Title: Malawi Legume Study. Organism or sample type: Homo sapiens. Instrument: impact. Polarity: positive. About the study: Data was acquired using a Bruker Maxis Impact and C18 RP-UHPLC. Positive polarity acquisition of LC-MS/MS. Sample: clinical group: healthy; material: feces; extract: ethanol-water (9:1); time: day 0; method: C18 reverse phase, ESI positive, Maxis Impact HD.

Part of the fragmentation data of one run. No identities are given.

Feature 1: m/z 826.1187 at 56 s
144.0805 5
188.0702 28
203.0556 6
205.0951 25
206.1026 6
406.1284 3
540.0070 3
622.0266 100
623.0325 14
823.2722 4

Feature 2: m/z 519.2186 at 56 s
85.1004 7
118.0608 7
144.0862 7
146.0125 7
188.0691 100
189.0776 7
192.0439 6
205.0966 86
206.0989 25
209.0601 10
217.1277 7
235.9322 7
256.9727 8
270.1352 10
336.9918 10
342.0186 8
428.1083 9
452.8421 7
475.9964 7
485.7296 9
499.1125 7
499.2837 9

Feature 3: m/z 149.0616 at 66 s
99.0044 3
99.9892 3
105.0340 22
118.9808 3
122.0199 3
130.0877 2
149.0591 100

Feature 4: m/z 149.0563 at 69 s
88.0138 4
105.0332 25
131.0089 3
137.0396 4
138.0295 4
149.0596 100

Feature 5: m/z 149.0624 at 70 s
84.0440 1
84.9654 3
104.0084 2
105.0335 22
112.0048 3
122.0242 3
124.0364 3
130.0152 3
131.0081 3
132.0026 3
132.0250 2
137.0096 1
137.0365 3
149.0603 100

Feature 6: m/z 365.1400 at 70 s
135.0831 4
146.0611 5
179.0058 4
184.9917 5
186.0894 6
187.0628 4
191.0490 6
206.9313 3
219.0933 4
222.0615 5
228.9702 3
276.0609 5
281.9804 8
315.9549 4
317.0343 5
327.1942 11
329.0201 5
335.6666 4
343.0376 4
347.1879 5
351.9111 4
365.1372 100

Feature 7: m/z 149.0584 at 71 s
84.9564 5
95.0513 3
101.0081 2
105.0338 19
106.0410 3
120.0208 3
121.0595 3
122.0204 4
125.0390 3
126.0450 3
128.0175 2
130.0095 3
131.8672 4
132.1006 3
137.0177 2
138.0336 3
149.0594 100

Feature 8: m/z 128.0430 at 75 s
83.0490 72
97.9892 33
108.0451 41
109.0161 24
110.0709 28
128.0439 100

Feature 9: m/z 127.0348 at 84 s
82.0383 22
84.0443 18
84.9606 100
98.9842 17
102.9742 37
104.0246 22
124.0257 24

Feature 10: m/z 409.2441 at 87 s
158.9311 7
167.1157 10
196.0627 7
215.1043 9
215.1387 22
225.1456 9
238.9991 19
267.0319 9
283.0310 12
291.9266 8
312.1921 47
313.1904 14
317.2221 10
339.2209 21
342.3079 7
373.0161 7
374.1517 9
385.0064 9
391.1930 10
407.2376 9
407.7147 8
409.2415 100

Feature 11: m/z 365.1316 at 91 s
175.1107 73
177.9842 73
192.8901 62
203.0665 62
228.9749 51
236.0045 100
236.9011 97
252.0340 62
265.0651 57
279.0465 70
284.9477 51
287.0485 43
306.9771 84
313.2076 87
323.2303 51

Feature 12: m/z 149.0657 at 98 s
87.0449 6
99.0437 5
104.0133 7
105.0346 100
126.9967 5
130.0076 11
130.0709 8
130.9637 8
132.0060 11
132.0993 6
138.9841 5

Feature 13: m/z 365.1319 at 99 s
88.0371 45
125.0344 47
130.0661 100
152.1012 47
168.0415 47
171.9251 75
173.0810 43
201.0056 59
210.0995 71
231.0881 47
235.9014 41
261.0521 51
269.9934 41
277.1569 51
283.1400 49
288.9285 63
302.1560 47
306.1429 55
318.9395 51
321.2031 49
326.0418 55
341.0847 47

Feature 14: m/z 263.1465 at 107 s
87.0452 4
91.0554 18
104.0531 4
116.0716 6
117.0321 4
129.1028 3
130.0636 11
132.1046 4
136.0832 4
147.0877 4
156.0639 4
157.0729 4
158.0797 4
160.0247 3
168.0922 4
175.0860 40
177.0561 8
203.0822 27
215.1437 4
245.0921 100
246.0924 15
247.0975 4

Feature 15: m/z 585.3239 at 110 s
143.1184 7
171.1133 18
185.0924 6
197.0133 5
199.1115 5
200.1125 6
204.0820 6
213.1020 5
217.1178 40
272.1248 6
287.1057 5
314.1708 100
315.1695 14
316.1780 5
337.0999 9
371.9578 5
415.2134 20
416.2447 5
558.0043 5
567.3008 5
568.3202 8
585.3293 87

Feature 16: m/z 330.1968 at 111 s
99.0619 4
105.0317 5
110.0705 13
116.0483 4
130.0320 4
149.0353 8
149.0608 100
150.0637 8
157.0782 6
185.9215 4
187.1429 4
197.1326 4
211.1477 6
212.1541 4
223.0873 4
231.1003 4
241.1031 5
267.0695 4
274.1481 5
280.1355 4
290.1486 4
297.1442 4

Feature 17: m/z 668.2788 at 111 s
126.0568 14
178.0503 9
188.0714 7
197.0546 6
204.0861 20
205.0672 6
276.9689 7
302.1149 14
319.1419 14
366.1473 7
393.9663 14
400.8974 6
415.0982 7
422.9077 7
522.2131 9
523.2291 10
540.0276 8
560.1055 8
611.5527 7
622.0284 100
623.0258 9
668.2725 22

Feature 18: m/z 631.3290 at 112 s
75.0449 10
159.1116 17
187.1078 41
188.1044 13
204.0919 8
229.1556 10
245.1153 100
246.1191 17
286.1793 22
287.1819 10
308.1721 10
347.1663 13
351.1953 8
356.1322 9
377.2007 13
387.2185 32
388.2293 15
395.1242 8
478.9114 10
525.9343 9
622.0284 12
631.3370 69

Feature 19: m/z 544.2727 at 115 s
156.0800 22
159.0818 18
209.1030 12
219.0230 10
227.1176 12
234.0767 11
242.1129 16
324.1595 15
337.1162 12
347.1724 10
417.7193 11
421.2233 15
428.0914 13
428.4022 11
428.5081 11
431.2236 10
482.1052 10
491.2101 14
491.2510 100
491.5819 38
491.9130 52
526.2636 17

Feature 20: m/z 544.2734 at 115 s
110.0736 15
116.0673 12
131.0873 18
156.0712 11
159.0756 27
192.1121 12
213.0910 13
213.9841 9
230.1197 9
336.9742 9
337.0857 11
337.1956 13
399.0861 11
399.2150 9
421.2230 10
426.2423 11
479.4766 12
491.2518 100
491.5860 81
491.9143 18
523.6675 10
544.2763 19

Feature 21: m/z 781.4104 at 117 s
141.1040 6
171.1111 7
187.1096 44
199.0542 6
199.1098 7
268.1687 7
296.1598 8
355.2025 19
355.8877 6
356.2079 7
365.1308 8
367.1986 23
370.1029 7
478.2471 8
553.3007 9
580.2061 7
595.2976 6
622.0286 9
652.9458 6
693.2108 6
778.7778 6
781.4084 100

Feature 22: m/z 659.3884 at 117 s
156.0784 41
195.1096 14
204.0862 15
211.1652 11
231.0968 11
255.1445 15
315.1555 11
318.6571 11
332.0392 10
344.1755 12
363.2422 12
366.1386 10
390.1075 10
391.2350 24
449.2491 50
460.2524 10
546.0106 10
546.3116 29
642.3777 10
653.2930 10
656.3388 20
659.3953 100

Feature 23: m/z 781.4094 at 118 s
141.1030 6
146.0701 4
171.1156 6
181.0983 7
187.0602 3
187.1074 34
188.1130 5
199.1089 14
200.1136 4
201.1211 3
258.1424 3
278.1388 3
355.1957 10
356.2014 6
367.2019 12
496.2458 3
497.2319 4
553.2998 6
595.3070 11
644.0168 3
682.3425 5
781.4076 100

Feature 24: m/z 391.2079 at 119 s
107.8635 5
116.0525 5
155.0251 7
169.0995 11
171.1145 22
174.0017 5
181.0999 9
187.1078 100
199.1076 21
201.1237 19
202.1014 6
209.0915 9
229.1176 28
235.0540 4
255.1282 8
263.1488 7
280.1231 4
300.1657 6
310.1452 9
328.0652 5
366.1480 5
367.1952 19

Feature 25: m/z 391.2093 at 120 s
169.0978 22
171.1078 10
181.1062 7
187.1073 100
188.1142 28
199.1052 30
201.1238 18
216.9921 7
229.1159 24
230.1231 16
247.9340 7
249.1466 9
249.1691 7
252.9672 7
258.1984 8
272.1431 7
298.1793 7
313.1825 7
331.6760 7
339.6861 9
361.6906 8
367.1951 17

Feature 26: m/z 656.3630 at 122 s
125.0326 15
126.0520 23
199.1080 23
204.0919 18
252.1795 23
265.0865 13
289.1599 13
314.1759 13
322.1503 12
335.9404 12
337.1003 13
338.1075 15
339.1251 12
385.2095 100
386.2177 20
486.2593 14
546.3055 21
547.3123 14
602.9067 12
616.8334 13
622.0189 18
656.3569 86

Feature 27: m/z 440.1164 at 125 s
106.0665 5
128.1056 10
133.0741 5
162.0630 6
175.0415 5
186.0765 6
217.1143 16
226.1000 6
243.0334 5
245.0883 10
264.0706 5
344.9675 5
352.0913 5
382.6512 8
390.0046 6
402.4489 8
405.9320 6
422.0990 6
438.0907 9
438.1113 12
438.1872 7
440.1206 100

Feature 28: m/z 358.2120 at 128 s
110.0702 9
121.9380 3
134.0272 3
142.1221 100
143.1248 10
156.0774 18
157.0812 4
163.0756 5
255.1434 5
274.1597 13
275.1339 4
294.1857 5
352.1927 5
358.2157 20

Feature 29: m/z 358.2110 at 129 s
98.0595 7
100.0772 6
105.0334 3
126.0541 9
142.1217 100
143.1226 8
156.0772 25
157.0791 3
163.0810 5
195.1117 9
209.7597 4
225.1289 4
228.1355 3
239.1798 7
260.1612 4
274.1591 5
294.1809 5
295.1706 3
300.0262 3
352.1993 8
358.2147 35

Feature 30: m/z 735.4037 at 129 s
141.1026 21
169.0973 11
171.1123 20
186.0848 9
195.1115 8
199.0993 7
204.0882 10
267.1546 9
274.1405 13
281.1302 8
296.1581 9
337.2237 8
371.1483 7
371.1937 55
372.1892 23
403.3106 8
456.1096 7
460.8911 8
563.5919 7
594.7349 7
629.5309 8
735.4041 100

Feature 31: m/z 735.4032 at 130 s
199.1086 13
266.1473 26
271.0321 11
272.0383 9
274.1396 24
285.9282 8
337.2173 17
365.2129 8
368.0301 8
371.1914 73
372.1920 10
463.0866 13
484.2019 8
530.0434 8
587.0240 9
649.2422 9
653.2164 9
664.3649 15
697.0229 9
697.2958 8
721.0091 8
735.4066 100

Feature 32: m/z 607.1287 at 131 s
231.1193 3
249.0578 4
288.0662 4
291.1440 18
293.0239 4
294.0192 4
337.0483 4
337.1045 100
338.1088 22
339.1116 5
474.0709 3
505.2028 3
603.3635 3
604.3519 3

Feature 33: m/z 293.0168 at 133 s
116.0608 5
120.0620 6
123.0678 16
148.0454 5
188.0495 5
195.1097 5
215.0868 5
223.0685 6
229.1069 13
230.1140 9
233.1052 10
238.8622 5
249.0341 6
254.1157 6
261.1003 17
262.1099 8
263.1749 5
274.1433 5
275.1162 15
276.1253 11
291.1454 100
293.0139 41

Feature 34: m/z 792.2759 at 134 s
126.0536 19
138.0581 13
178.0516 22
179.0333 13
186.0783 20
196.0612 14
199.1114 11
201.1241 11
204.0878 57
220.0618 8
238.0715 17
239.0771 7
280.0814 7
298.0949 7
340.1016 10
366.1429 13
382.1139 8
400.1241 100
401.1255 16
418.1328 15
621.2199 13
783.2601 11

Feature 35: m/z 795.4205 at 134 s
126.0545 13
138.0565 21
144.0643 22
178.0494 16
179.0344 17
181.0955 15
186.0751 47
196.0598 33
199.1053 17
201.1240 27
204.0872 70
220.0639 19
238.0727 37
239.0757 13
340.1039 17
358.1186 16
366.1381 23
400.0838 16
400.1224 100
401.1280 33
418.1360 17
795.4285 42

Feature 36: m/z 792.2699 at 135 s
126.0540 41
138.0547 25
144.0647 39
171.1135 28
176.0680 22
178.0492 20
181.1001 30
186.0768 43
199.1072 42
201.1240 51
204.0884 87
209.0885 20
220.0611 22
224.0986 17
229.1199 21
367.2018 22
368.1994 19
369.2140 22
371.1963 17
400.1305 100
401.1232 20
567.3278 19

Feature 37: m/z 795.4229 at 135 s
126.0540 18
138.0508 14
144.0682 15
171.1169 14
179.0316 31
181.0985 16
186.0794 15
196.0616 13
201.1233 100
204.0865 75
220.0585 12
229.1165 13
238.0697 48
340.1047 20
366.1498 21
367.1995 25
368.2003 15
369.2137 39
400.1243 95
418.1335 19
621.2143 14
795.4207 93

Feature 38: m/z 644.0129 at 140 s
171.1142 12
187.1068 10
192.9948 9
215.1390 40
229.9754 10
272.1611 9
275.0818 9
323.0859 9
337.1025 13
400.6982 15
494.1514 9
534.2406 9
542.8446 12
560.2702 10
596.2574 11
602.0254 24
609.9630 10
614.5259 10
625.7423 11
641.0032 26
641.3409 12
644.0152 100

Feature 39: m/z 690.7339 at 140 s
138.0589 7
150.0546 12
151.0421 6
178.0509 31
179.0350 11
182.0439 6
186.0763 8
192.0704 6
196.0591 8
204.0874 11
220.0602 8
238.0731 17
280.0801 7
340.0981 19
358.1144 6
400.1228 100
401.1295 16
418.1380 12
621.2120 32
622.0258 6
622.2274 7
623.2259 6

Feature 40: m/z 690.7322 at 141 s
132.0453 11
150.0535 15
174.0903 8
178.0476 14
179.0332 18
186.0775 10
196.0633 16
210.0771 12
220.0631 22
238.0699 18
280.0822 21
298.0885 12
340.1033 34
366.1420 8
400.1246 100
401.1264 18
402.1318 17
418.1329 9
580.1840 10
621.2185 32
622.0276 9
622.2096 10

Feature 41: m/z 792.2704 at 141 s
168.0433 11
178.0501 14
179.0300 12
182.0385 9
186.0777 22
196.0561 15
205.0968 9
220.0597 15
238.0748 29
298.0836 22
314.1716 9
358.1151 15
366.1044 9
400.1244 100
401.1030 9
418.1319 23
511.1607 11
527.9490 12
621.1703 11
621.2164 48
622.2123 16
783.2838 14

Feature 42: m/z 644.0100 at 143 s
144.1252 13
152.8901 10
173.0991 10
186.0689 9
285.0616 9
318.0524 8
325.0859 8
335.1857 8
337.1005 9
348.1238 9
395.0701 9
434.0474 8
475.1232 9
492.0363 11
521.2059 10
545.0775 12
581.2559 11
592.9523 9
603.0158 9
640.7787 11
641.0008 8
644.0052 100

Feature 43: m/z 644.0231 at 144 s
97.0248 46
108.0571 49
189.0445 49
213.1204 56
278.1205 46
285.0732 44
329.1588 70
330.9870 51
350.1152 49
356.0217 46
418.0107 54
430.2457 46
451.0957 46
482.0950 46
518.0701 63
522.7028 47
542.2300 56
542.4329 67
602.0143 81
622.0318 51
640.9943 100
641.5102 46

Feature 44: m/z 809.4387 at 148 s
126.0554 24
171.1096 19
199.1062 22
215.1425 36
309.0516 14
311.9153 13
324.9840 11
383.2391 11
407.0379 12
460.4649 12
488.1028 11
493.2878 23
496.2499 13
527.5647 15
533.8267 13
581.3239 33
583.1944 11
597.2276 12
644.0159 17
668.3604 12
803.7897 12
809.4422 100

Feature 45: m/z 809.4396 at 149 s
169.0977 9
171.1128 14
181.0976 13
193.0480 7
199.1054 19
204.0817 4
213.1236 5
215.1403 31
216.1401 10
229.1139 9
270.1441 5
326.1711 5
367.1601 5
367.2002 19
383.2261 21
464.2500 6
493.2870 7
581.3308 15
582.3348 5
656.7615 6
807.3467 5
809.4466 100

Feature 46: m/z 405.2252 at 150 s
102.0602 10
105.0353 10
141.1013 12
171.1133 19
197.1322 13
199.1033 21
201.1213 53
202.1269 14
205.1034 10
215.1381 100
216.1489 11
229.1209 53
233.1560 10
263.1225 15
286.1797 16
297.1541 13
339.2042 14
346.6902 34
367.1536 11
367.2000 79
383.2243 38
395.1566 10

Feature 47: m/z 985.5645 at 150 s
127.0578 5
138.0614 8
165.1269 5
173.1006 4
185.0954 4
265.0837 5
306.3698 5
307.0209 5
381.9297 4
485.1902 5
493.2794 100
494.1852 5
494.2477 6
494.2874 40
495.2903 11
505.5939 5
546.4083 4
695.4628 4
702.9156 4
749.1706 5
835.8409 5
939.1123 4

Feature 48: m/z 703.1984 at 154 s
162.0578 100
190.0518 34
208.0639 23
236.0446 11
270.0736 11
301.0821 12
314.1692 19
316.0847 19
317.0727 15
328.9005 12
352.1084 25
352.2080 10
356.0741 11
394.9203 10
418.4540 11
432.9887 16
442.6516 13
462.8734 14
469.1030 11
586.3460 11
644.0054 39
703.2007 67

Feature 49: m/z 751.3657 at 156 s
126.0536 12
138.0574 77
139.0595 13
144.0639 11
168.0644 40
169.1007 12
181.0955 11
204.0851 51
205.0883 30
217.9248 11
258.1431 9
366.1389 100
367.1408 16
425.2720 11
471.4988 10
545.2879 42
546.3101 17
547.1153 10
589.3206 12
622.0353 9
705.9863 11
751.3719 20

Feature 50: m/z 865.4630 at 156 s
126.0546 10
128.1070 16
171.1132 15
215.1398 39
217.1288 15
253.1212 11
285.1475 11
349.1908 14
367.2058 16
371.1927 10
383.2242 18
484.2352 10
509.0755 12
581.3296 41
618.4932 15
622.0589 10
655.1783 10
662.2369 10
681.3963 12
698.4360 9
716.7404 12
865.4736 100

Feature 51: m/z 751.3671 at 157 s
92.0407 7
138.0549 57
140.0657 11
144.0690 9
168.0667 44
169.0662 9
186.0765 36
199.1041 12
204.0868 58
205.0886 9
284.1938 9
337.1131 10
366.1422 100
367.1424 32
545.2894 21
547.2957 9
568.9626 8
589.3189 15
590.3179 9
658.3571 11
699.9937 7
751.3783 12

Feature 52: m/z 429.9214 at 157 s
86.0971 54
98.0599 28
110.0690 36
126.0534 18
156.0770 100
167.1494 18
179.0043 15
183.1478 40
195.1134 12
211.1460 47
250.0811 13
294.1911 45
308.1949 19
313.1893 15
314.1889 43
321.1896 76
352.1971 13
364.2392 18
391.8873 17
392.2253 36
403.2501 19
429.9276 25

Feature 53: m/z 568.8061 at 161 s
126.0558 18
127.0387 12
138.0552 13
144.0694 10
168.0650 21
186.0755 54
187.0802 9
199.1829 17
204.0862 100
209.0678 9
231.1351 9
234.1148 14
254.0565 9
294.1812 12
312.1880 14
366.1770 12
426.2297 11
456.9787 9
479.7387 13
488.2698 13
540.3936 9
545.2903 41

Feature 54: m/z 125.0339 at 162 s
83.0271 13
84.9602 100
93.0213 11
102.9467 10
120.9804 11
125.0365 9

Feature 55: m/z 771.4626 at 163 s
124.0791 7
171.1116 7
181.0994 26
199.1104 26
199.1811 11
216.0973 8
234.1097 18
294.1755 20
312.1942 10
337.1119 9
364.7635 7
426.2219 13
460.2189 23
461.2230 9
520.3567 9
527.2770 11
538.3644 9
545.2940 38
546.2924 25
643.2461 8
684.9719 9
771.4606 100

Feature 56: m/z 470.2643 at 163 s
86.0899 12
145.0322 26
146.1637 11
147.0439 18
177.0540 100
203.1194 10
204.1036 32
206.1185 12
207.1179 11
222.1373 9
229.1591 9
236.1288 16
274.1911 11
275.1772 24
292.2065 50
293.1974 12
306.2208 9
307.1962 10
322.2182 21
324.2259 17
468.2481 62
470.2620 51

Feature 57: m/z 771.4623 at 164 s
171.1133 8
181.0987 21
182.0994 4
184.1160 4
187.1429 7
199.1052 20
199.1832 6
217.0831 8
312.1970 9
329.1841 6
425.2833 5
426.2392 5
427.2221 5
460.2145 9
520.3553 5
528.2709 4
538.3612 6
545.2957 45
546.2955 11
547.2908 4
658.3716 5
771.4648 100

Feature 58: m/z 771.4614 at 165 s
154.9258 4
171.1116 10
172.1142 5
181.0981 13
199.1107 15
199.1825 8
217.0825 7
228.1362 6
229.1163 6
234.1115 6
312.1851 10
330.1644 6
444.2486 6
460.2216 18
461.2264 10
520.3529 5
538.3550 10
545.2963 43
546.2960 7
547.3196 5
622.0199 6
771.4609 100

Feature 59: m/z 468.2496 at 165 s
119.0467 11
145.0297 32
146.0338 7
147.0461 42
177.0529 92
178.0526 13
183.1159 8
204.1004 39
207.1266 6
211.9183 9
214.1300 6
234.1157 12
236.1228 8
275.1716 10
275.1997 10
292.2011 29
294.2180 12
304.1924 8
311.1652 7
322.2128 37
339.1681 13
468.2455 100

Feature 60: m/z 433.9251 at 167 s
86.0964 3
119.0499 20
147.0441 100
155.1150 3
203.1199 3
204.1017 66
212.1542 4
218.1205 3
221.1250 4
274.1896 8
275.1760 15
292.2014 58
334.1931 3
396.2312 10
396.9024 4
431.2664 3

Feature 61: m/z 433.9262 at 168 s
86.0968 18
110.0702 9
119.0483 19
147.0441 100
156.0734 8
203.1169 7
204.1042 40
211.1420 10
218.1262 5
221.1250 14
274.1908 12
275.1732 8
292.2060 34
294.1757 6
348.1256 10
352.1908 5
396.2360 14
396.9030 7
419.1803 6
425.8335 6
431.2381 9
433.9310 10

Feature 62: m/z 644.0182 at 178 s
86.0967 35
131.0577 38
173.1230 42
186.0786 35
193.0483 38
194.1063 35
261.0206 39
276.0993 64
300.3422 45
301.1406 39
301.9914 43
311.9493 41
356.1014 38
421.2023 58
520.9267 43
532.5805 41
535.2566 59
571.2299 38
577.0347 52
602.0239 100
634.3884 42
641.0154 59

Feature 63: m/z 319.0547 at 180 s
89.0239 16
130.9931 16
132.0311 23
158.9216 14
162.0556 15
173.0730 15
195.1244 15
227.1153 20
237.7632 15
246.9636 15
256.1092 22
257.0366 16
258.9968 23
263.0462 15
268.0436 16
296.0750 15
301.1241 39
302.1068 23
315.0299 15
317.1768 21
317.2207 18
319.0523 100
